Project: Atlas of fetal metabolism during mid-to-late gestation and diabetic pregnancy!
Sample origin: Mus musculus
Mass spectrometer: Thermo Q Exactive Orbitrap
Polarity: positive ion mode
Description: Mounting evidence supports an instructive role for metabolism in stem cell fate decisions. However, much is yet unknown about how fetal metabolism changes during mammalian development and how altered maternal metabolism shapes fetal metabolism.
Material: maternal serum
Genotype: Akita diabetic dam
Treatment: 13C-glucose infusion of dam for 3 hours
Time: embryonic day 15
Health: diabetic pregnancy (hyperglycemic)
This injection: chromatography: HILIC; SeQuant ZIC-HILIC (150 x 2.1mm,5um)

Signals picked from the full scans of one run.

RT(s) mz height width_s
384 875.632 8.3e4 41
384 386.194 7.7e4 16
384 871.826 5.4e4 26
384 988.370 5.3e4 26
384 385.127 4.9e4 16
384 112.076 4.4e4 22
384 891.736 3.3e4 48
384 289.046 3.3e4 19
384 313.017 3.0e4 47
384 230.132 2.9e4 48
384 155.106 2.5e4 41
384 195.122 2.5e4 35
384 990.371 2.4e4 32
384 315.016 2.3e4 26
384 186.148 2.1e4 22
387 875.531 8.4e4 32
387 276.143 6.8e4 22
387 298.094 5.3e4 29
387 133.097 5.0e4 26
387 260.073 4.6e4 22
387 175.047 4.4e4 19
387 164.066 4.3e4 38
387 276.154 3.5e4 19
387 104.082 3.4e4 19
387 973.034 3.0e4 19
387 378.138 2.9e4 13
387 151.111 2.1e4 26
387 215.138 2.0e4 19
390 148.060 1.5e5 40
390 192.122 5.7e4 26
390 350.087 4.7e4 16
390 875.130 4.7e4 42
390 230.102 3.8e4 41
390 891.836 3.4e4 50
390 190.118 3.4e4 29
390 147.022 3.3e4 22
390 221.018 2.3e4 13
393 199.036 1.2e5 25
393 419.137 8.9e4 25
393 342.201 5.6e4 16
393 262.128 5.3e4 22
393 247.057 4.9e4 16
393 873.929 4.6e4 13
393 334.139 3.9e4 19
393 104.059 3.2e4 29
393 274.110 2.9e4 13
393 990.595 2.7e4 22
393 104.099 2.5e4 19
393 236.058 2.4e4 16
393 335.143 2.2e4 13
393 149.128 2.2e4 16
396 315.157 2.5e5 32
396 261.107 4.8e4 34
396 216.063 2.4e4 13
400 328.105 1.9e5 22
400 389.115 7.7e4 27
400 361.170 6.1e4 13
400 150.076 4.6e4 34
400 263.123 2.1e4 38
403 169.035 3.3e5 15
403 163.053 1.9e5 70
403 248.112 8.9e4 30
403 220.081 7.6e4 31
403 263.110 6.0e4 12
403 267.117 5.9e4 18
403 351.157 5.8e4 15
403 391.170 4.8e4 16
403 257.149 4.6e4 53
403 313.982 4.5e4 12
403 207.097 4.2e4 25
403 190.049 4.0e4 22
403 211.088 3.7e4 12
406 176.128 2.9e5 18
406 212.060 2.5e5 36
406 198.025 1.7e5 9
406 212.015 1.5e5 15
406 246.096 1.5e5 21
406 270.127 1.4e5 21
406 256.165 1.2e5 37
406 386.090 1.0e5 12
406 102.128 9.1e4 18
406 76.040 8.9e4 37
406 275.123 5.1e4 15
406 238.091 4.9e4 37
409 198.125 3.1e5 9
409 263.068 3.0e5 18
409 198.089 2.9e5 12
409 198.171 2.8e5 15
409 198.065 2.8e5 15
409 212.126 2.4e5 27
409 202.068 2.1e5 24
409 176.077 2.1e5 12
409 120.050 2.0e5 12
409 256.102 1.8e5 15
409 228.107 1.8e5 15
409 212.086 1.8e5 24
409 165.075 1.7e5 15
409 85.029 1.7e5 15
409 122.027 1.6e5 42
409 301.073 1.5e5 15
